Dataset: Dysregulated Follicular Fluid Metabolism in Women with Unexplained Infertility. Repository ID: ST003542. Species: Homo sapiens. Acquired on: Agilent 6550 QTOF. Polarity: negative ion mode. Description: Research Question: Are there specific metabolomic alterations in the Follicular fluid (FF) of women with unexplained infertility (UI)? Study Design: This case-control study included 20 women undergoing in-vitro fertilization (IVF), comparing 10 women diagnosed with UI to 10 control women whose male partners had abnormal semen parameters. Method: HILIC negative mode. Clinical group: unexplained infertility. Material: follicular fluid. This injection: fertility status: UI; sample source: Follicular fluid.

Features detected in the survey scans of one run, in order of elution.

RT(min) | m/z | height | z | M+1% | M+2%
13.63 | 605.185 | 5.7e2 | - | - | -
13.69 | 385.092 | 1.3e3 | - | - | -
13.69 | 245.092 | 5.6e2 | - | - | -
13.69 | 278.059 | 4.8e2 | - | - | -
13.73 | 319.086 | 1.1e3 | - | - | -
13.73 | 419.119 | 6.3e2 | - | - | -
13.73 | 268.014 | 5.9e2 | - | - | -
13.73 | 473.176 | 5.4e2 | - | - | -
13.73 | 318.058 | 4.8e2 | - | - | -
13.73 | 343.105 | 4.5e2 | - | - | -
13.76 | 275.045 | 1.1e3 | - | - | -
13.76 | 131.032 | 7.1e2 | - | - | -
13.76 | 253.052 | 5.0e2 | - | - | -
13.76 | 234.985 | 4.5e2 | - | - | -
13.80 | 317.089 | 2.2e3 | - | - | -
13.80 | 333.101 | 8.5e2 | - | - | -
13.80 | 148.860 | 8.0e2 | - | - | -
13.80 | 283.029 | 6.4e2 | - | - | -
13.80 | 335.120 | 5.1e2 | - | - | -
13.80 | 396.099 | 5.0e2 | - | - | -
13.80 | 268.078 | 4.4e2 | - | - | -
13.86 | 391.094 | 1.0e3 | - | - | -
13.86 | 399.108 | 8.5e2 | - | - | -
13.86 | 445.062 | 6.5e2 | - | - | -
13.86 | 433.167 | 6.0e2 | - | - | -
13.86 | 437.195 | 4.9e2 | - | - | -
13.86 | 501.170 | 4.9e2 | - | - | -
13.86 | 126.901 | 4.5e2 | - | - | -
13.90 | 186.073 | 1.9e3 | - | - | -
13.90 | 225.040 | 9.5e2 | - | - | -
13.90 | 113.022 | 9.4e2 | - | - | -
13.90 | 207.046 | 7.8e2 | - | - | -
13.90 | 217.045 | 6.1e2 | - | - | -
13.90 | 160.058 | 5.1e2 | - | - | -
13.90 | 305.056 | 4.4e2 | - | - | -
13.95 | 354.139 | 8.1e2 | - | - | -
13.95 | 350.115 | 7.6e2 | - | - | -
13.95 | 333.068 | 6.8e2 | - | - | -
13.95 | 289.065 | 6.4e2 | - | - | -
13.95 | 278.065 | 5.2e2 | - | - | -
13.96 | 174.055 | 6.8e2 | - | - | -
13.96 | 405.101 | 5.9e2 | - | - | -
13.96 | 450.063 | 4.9e2 | - | - | -
14.02 | 308.093 | 2.0e3 | - | - | -
14.02 | 359.096 | 1.8e3 | 1 | 31 | -
14.02 | 487.156 | 1.6e3 | - | - | -
14.02 | 220.060 | 8.5e2 | - | - | -
14.02 | 299.074 | 7.0e2 | - | - | -
14.02 | 349.083 | 5.1e2 | - | - | -
14.02 | 242.172 | 4.9e2 | - | - | -
14.02 | 433.066 | 4.6e2 | - | - | -
14.02 | 341.104 | 4.5e2 | - | - | -
14.02 | 424.088 | 4.4e2 | - | - | -
14.06 | 417.120 | 1.2e3 | - | - | -
14.06 | 239.001 | 8.7e2 | - | - | -
14.06 | 277.049 | 6.8e2 | - | - | -
14.06 | 154.057 | 6.1e2 | - | - | -
14.10 | 275.049 | 1.3e3 | - | - | -
14.10 | 254.041 | 8.4e2 | - | - | -
14.10 | 309.043 | 7.4e2 | - | - | -
14.10 | 487.056 | 6.1e2 | - | - | -
14.10 | 289.061 | 5.6e2 | - | - | -
14.10 | 318.090 | 5.2e2 | - | - | -
14.12 | 389.110 | 1.4e3 | - | - | -
14.12 | 371.100 | 9.1e2 | - | - | -
14.12 | 375.096 | 8.5e2 | - | - | -
14.12 | 421.092 | 7.7e2 | - | - | -
14.12 | 243.049 | 6.3e2 | - | - | -
14.12 | 178.019 | 5.7e2 | - | - | -
14.12 | 209.063 | 4.8e2 | - | - | -
14.15 | 137.031 | 1.2e3 | - | - | -
14.15 | 268.074 | 9.4e2 | - | - | -
14.15 | 299.024 | 6.0e2 | - | - | -
14.15 | 488.159 | 5.0e2 | - | - | -
14.21 | 348.084 | 1.4e3 | - | - | -
14.21 | 327.088 | 8.8e2 | - | - | -
14.21 | 457.183 | 6.8e2 | - | - | -
14.21 | 425.082 | 6.6e2 | - | - | -
14.21 | 117.017 | 6.0e2 | - | - | -
14.21 | 310.092 | 5.5e2 | - | - | -
14.21 | 351.121 | 4.9e2 | - | - | -
14.21 | 495.560 | 4.4e2 | - | - | -
14.23 | 350.117 | 8.3e2 | - | - | -
14.23 | 291.031 | 8.2e2 | - | - | -
14.23 | 419.074 | 5.5e2 | - | - | -
14.23 | 330.074 | 4.7e2 | - | - | -
14.28 | 136.030 | 1.6e3 | - | - | -
14.28 | 190.012 | 8.0e2 | - | - | -
14.28 | 369.098 | 5.8e2 | - | - | -
14.28 | 105.017 | 5.6e2 | - | - | -
14.28 | 314.141 | 5.3e2 | - | - | -
14.28 | 317.024 | 5.2e2 | - | - | -
14.28 | 397.093 | 4.3e2 | - | - | -
14.30 | 362.132 | 1.1e3 | - | - | -
14.30 | 391.097 | 8.3e2 | - | - | -
14.30 | 378.086 | 6.1e2 | - | - | -
14.30 | 481.222 | 5.6e2 | - | - | -
14.30 | 271.044 | 5.1e2 | - | - | -
14.30 | 127.000 | 4.4e2 | - | - | -
14.31 | 118.027 | 7.1e2 | - | - | -
